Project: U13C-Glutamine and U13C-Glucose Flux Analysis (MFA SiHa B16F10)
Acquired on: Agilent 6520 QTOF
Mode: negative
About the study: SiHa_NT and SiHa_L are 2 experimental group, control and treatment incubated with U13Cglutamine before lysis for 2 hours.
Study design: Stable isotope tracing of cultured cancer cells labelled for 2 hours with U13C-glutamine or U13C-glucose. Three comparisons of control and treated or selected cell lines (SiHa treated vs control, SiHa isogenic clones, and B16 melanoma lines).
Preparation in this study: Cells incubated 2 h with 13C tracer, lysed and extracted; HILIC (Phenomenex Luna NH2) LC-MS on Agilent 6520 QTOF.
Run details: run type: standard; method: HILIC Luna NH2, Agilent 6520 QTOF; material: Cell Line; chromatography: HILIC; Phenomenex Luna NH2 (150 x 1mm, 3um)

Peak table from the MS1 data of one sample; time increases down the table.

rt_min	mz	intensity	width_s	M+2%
12.20	258.921	8.9e2	8	-
12.21	204.970	1.3e3	40	-
12.23	146.027	1.1e3	36	-
12.23	230.927	9.5e2	6	-
12.23	442.138	8.4e2	17	-
12.26	217.004	7.3e2	12	-
12.28	222.928	9.5e2	36	-
12.28	171.139	9.0e2	60	-
12.30	94.981	1.6e3	80	-
12.30	276.941	1.3e3	39	-
12.30	211.078	7.8e2	5	-
12.30	352.864	7.5e2	11	-
12.30	400.869	7.3e2	8	-
12.31	331.267	1.7e3	83	-
12.31	181.006	1.1e3	39	-
12.31	406.163	1.1e3	8	-
12.31	216.923	8.2e2	5	-
12.31	177.983	7.6e2	65	-
12.31	138.020	7.6e2	42	-
12.33	178.979	7.4e2	20	-
12.35	334.895	1.4e3	46	-
12.35	211.076	9.3e2	25	-
12.36	599.234	8.1e2	12	-
12.40	216.921	9.5e2	40	-
12.40	158.951	8.7e2	34	-
12.40	286.905	8.3e2	12	-
12.41	254.906	9.1e2	37	-
12.43	230.928	1.0e3	19	-
12.45	176.929	1.4e3	74	-
12.45	318.148	8.0e2	15	-
12.45	234.922	7.3e2	11	-
12.46	465.168	9.4e2	11	-
12.48	208.070	1.2e3	32	-
12.48	314.925	8.0e2	17	-
12.48	263.007	7.3e2	19	-
12.50	164.974	1.1e3	10	-
12.50	195.042	8.8e2	11	-
12.51	406.158	1.1e3	32	-
12.51	361.188	8.0e2	27	-
12.53	230.925	7.9e2	6	-
12.53	317.105	7.3e2	10	-
12.55	201.025	1.3e3	124	-
12.56	138.943	1.8e3	84	-
12.56	157.123	1.4e3	80	-
12.56	473.288	7.6e2	9	-
12.58	447.273	9.1e2	54	-
12.63	120.037	1.3e3	39	-
12.63	258.983	8.9e2	13	-
12.66	177.036	1.5e3	11	-
12.66	291.099	8.2e2	23	-
12.66	473.283	7.7e2	17	-
12.68	124.964	9.9e2	75	-
12.70	227.201	9.8e2	20	-
12.71	334.142	8.8e2	35	-
12.75	261.124	7.8e2	14	-
12.76	475.296	7.7e2	33	-
12.78	289.068	1.3e3	15	-
12.78	235.180	1.2e3	92	-
12.80	249.028	1.3e3	8	-
12.80	442.132	8.6e2	10	-
12.81	193.054	1.4e3	62	-
12.81	164.966	9.4e2	17	-
12.81	255.024	8.8e2	23	-
12.81	246.977	7.7e2	4	-
12.83	416.266	1.3e3	52	-
12.83	192.070	1.3e3	123	-
12.83	176.932	1.1e3	9	-
12.83	285.047	8.6e2	14	-
12.85	345.091	9.7e2	15	-
12.85	257.048	8.4e2	4	-
12.86	176.928	1.5e3	19	-
12.86	433.292	1.2e3	66	-
12.86	61.989	9.2e2	6	-
12.88	254.904	9.6e2	9	-
12.88	234.922	8.8e2	13	-
12.90	291.103	7.8e2	10	-
12.90	442.137	7.6e2	33	-
12.91	232.062	8.9e2	46	-
12.91	230.925	7.5e2	29	-
12.95	285.044	8.7e2	4	-
12.96	447.271	8.5e2	8	-
13.00	599.234	9.0e2	37	-
13.03	208.070	1.3e3	69	-
13.03	345.097	8.9e2	5	-
13.05	288.068	8.7e2	6	-
13.05	235.109	7.5e2	37	-
13.06	406.162	9.9e2	19	-
13.08	473.289	9.8e2	27	-
13.08	345.090	8.7e2	7	-
13.08	331.104	8.6e2	10	-
13.10	261.129	9.6e2	27	-
13.10	289.068	8.8e2	8	-
13.10	334.142	8.3e2	18	-
13.10	232.065	7.8e2	13	-
13.11	432.262	1.0e3	33	-
13.13	255.026	8.5e2	34	-
13.15	177.038	1.5e3	90	-
13.16	146.028	1.3e3	81	-
13.20	202.053	1.1e3	52	-
13.20	176.930	1.0e3	19	-
13.21	250.076	1.0e3	12	-
13.21	310.897	7.8e2	10	-
13.23	331.107	9.8e2	8	-
13.23	475.304	7.7e2	7	-
13.25	487.274	7.4e2	11	-
13.26	164.972	9.3e2	7	-
13.28	285.101	1.6e3	30	-
13.28	472.247	7.8e2	9	-
13.31	285.096	1.7e3	30	-
13.31	635.211	7.4e2	49	-
13.33	196.994	9.8e2	41	-
13.33	258.919	9.2e2	16	-
13.35	286.909	1.2e3	18	-
13.35	274.054	1.1e3	37	-
13.36	314.026	7.5e2	16	-
13.38	285.047	9.7e2	24	-
13.40	318.148	1.1e3	90	-
13.40	257.042	8.4e2	6	-
13.41	253.021	1.6e3	46	-
13.41	404.226	7.5e2	10	-
13.43	211.076	9.2e2	38	-
13.46	475.296	8.7e2	17	-
13.48	195.047	1.5e3	23	-
13.48	291.100	1.1e3	35	-
13.48	294.898	8.6e2	16	-
13.50	433.289	1.4e3	15	-
13.51	361.190	8.9e2	26	-
13.53	345.092	1.0e3	22	-
13.53	196.995	8.5e2	12	-
13.53	227.203	8.1e2	17	-
13.53	288.067	7.5e2	36	-
13.53	291.103	7.3e2	9	-
13.55	391.281	1.2e3	15	-
13.55	448.264	7.7e2	23	-
13.58	275.107	1.4e3	12	-
13.58	232.062	9.9e2	38	-
13.58	327.019	9.3e2	42	-
13.60	176.931	9.8e2	25	-
13.61	459.299	7.4e2	16	-
13.63	475.302	1.0e3	27	-
13.65	447.271	1.1e3	6	-
13.65	176.928	9.0e2	11	-
13.65	235.108	7.4e2	10	-
13.68	253.021	1.4e3	47	-
13.68	275.105	1.4e3	83	-
13.68	473.288	1.2e3	46	-
13.68	120.037	1.1e3	39	-
13.68	461.287	9.5e2	62	-
13.68	261.125	8.1e2	7	-
13.68	607.381	7.6e2	11	-
13.70	152.931	9.7e2	16	-
13.70	334.143	7.4e2	35	-
13.73	432.262	1.5e3	28	-
13.73	171.139	8.3e2	38	-
13.76	489.291	9.2e2	70	-
13.76	404.236	7.9e2	10	-
13.78	416.268	1.4e3	67	-
13.80	345.089	1.3e3	14	-
13.80	304.170	8.5e2	11	-
13.81	285.095	1.2e3	9	-
13.81	196.995	9.9e2	16	-
13.81	274.882	8.4e2	9	-
13.83	361.188	1.1e3	21	-
13.83	261.128	9.0e2	32	-
13.83	352.035	7.5e2	11	-
13.85	325.022	1.8e3	117	-
13.85	249.033	1.6e3	19	-
13.85	289.062	8.8e2	24	-
13.85	519.329	7.7e2	8	-
13.85	291.100	7.7e2	6	-
13.86	304.063	1.2e3	88	-
13.88	232.062	9.1e2	9	-
13.88	211.077	8.5e2	4	-
13.88	227.201	8.1e2	78	-
13.91	983.004	1.5e3	10	-
13.91	285.099	1.2e3	7	-
13.91	391.285	9.2e2	11	-
13.93	274.055	1.2e3	24	-
13.93	138.940	9.6e2	36	-
13.93	361.186	7.9e2	6	-
13.93	288.069	7.3e2	29	-
13.95	288.909	1.3e3	24	-
13.98	235.111	7.7e2	29	-
13.98	232.064	7.6e2	32	-
14.00	345.093	1.2e3	7	-
14.00	201.024	7.3e2	19	-
14.01	475.297	1.1e3	7	-
14.01	288.066	9.0e2	13	-
14.01	331.105	7.8e2	32	-
14.03	725.075	8.2e2	20	-
14.05	584.016	1.7e3	16	-
14.05	193.056	1.1e3	63	-
14.05	211.074	8.1e2	8	-
14.05	463.272	7.7e2	8	-
14.05	457.289	7.7e2	60	-
14.05	720.059	7.6e2	19	-
14.11	408.010	1.1e3	23	-
14.11	134.973	9.3e2	7	-
14.11	361.190	7.9e2	10	-
14.15	578.008	1.8e3	18	-
